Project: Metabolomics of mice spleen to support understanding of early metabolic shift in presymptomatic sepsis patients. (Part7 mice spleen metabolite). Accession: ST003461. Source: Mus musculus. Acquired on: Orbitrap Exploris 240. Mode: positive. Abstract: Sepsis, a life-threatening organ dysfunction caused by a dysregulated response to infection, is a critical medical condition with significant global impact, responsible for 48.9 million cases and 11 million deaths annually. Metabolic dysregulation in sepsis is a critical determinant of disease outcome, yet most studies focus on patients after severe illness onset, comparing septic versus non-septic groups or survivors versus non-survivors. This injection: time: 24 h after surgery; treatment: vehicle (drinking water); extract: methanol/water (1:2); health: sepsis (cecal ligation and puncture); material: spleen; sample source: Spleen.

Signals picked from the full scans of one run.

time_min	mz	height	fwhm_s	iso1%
6.47	156.102	2.9e5	3	-
6.47	334.140	2.7e5	4	-
6.47	600.023	2.4e5	3	106
6.47	462.290	1.5e5	4	-
6.48	316.223	3.6e5	3	-
6.48	467.562	3.4e5	3	-
6.48	819.123	2.9e5	3	-
6.48	567.624	2.4e5	3	-
6.48	346.137	2.3e5	3	-
6.48	71.036	1.6e5	3	-
6.48	700.839	1.4e5	3	-
6.49	573.817	1.3e6	3	70
6.49	117.070	7.4e5	5	-
6.49	159.092	6.7e5	3	-
6.49	612.320	1.9e5	3	109
6.49	222.149	1.7e5	2	-
6.49	672.069	1.6e5	3	-
6.49	504.795	1.6e5	3	-
6.49	685.717	1.6e5	3	-
6.50	205.083	6.8e5	5	-
6.50	185.128	4.2e5	3	-
6.50	316.127	4.1e5	3	-
6.50	356.161	3.9e5	3	-
6.50	559.672	3.3e5	3	82
6.50	747.883	2.5e5	3	110
6.50	597.883	1.9e5	2	-
6.50	440.250	1.7e5	3	-
6.50	671.400	1.7e5	3	-
6.51	528.936	1.1e6	3	95
6.51	646.034	1.0e6	3	117
6.51	569.377	7.7e5	3	30
6.51	373.281	4.7e5	3	-
6.51	438.551	4.5e5	3	62
6.51	458.309	3.8e5	3	-
6.51	657.323	3.7e5	3	63
6.51	748.134	3.7e5	3	55
6.51	776.102	2.7e5	3	-
6.51	792.900	2.6e5	3	-
6.51	421.212	2.4e5	3	-
6.51	632.730	2.2e5	3	-
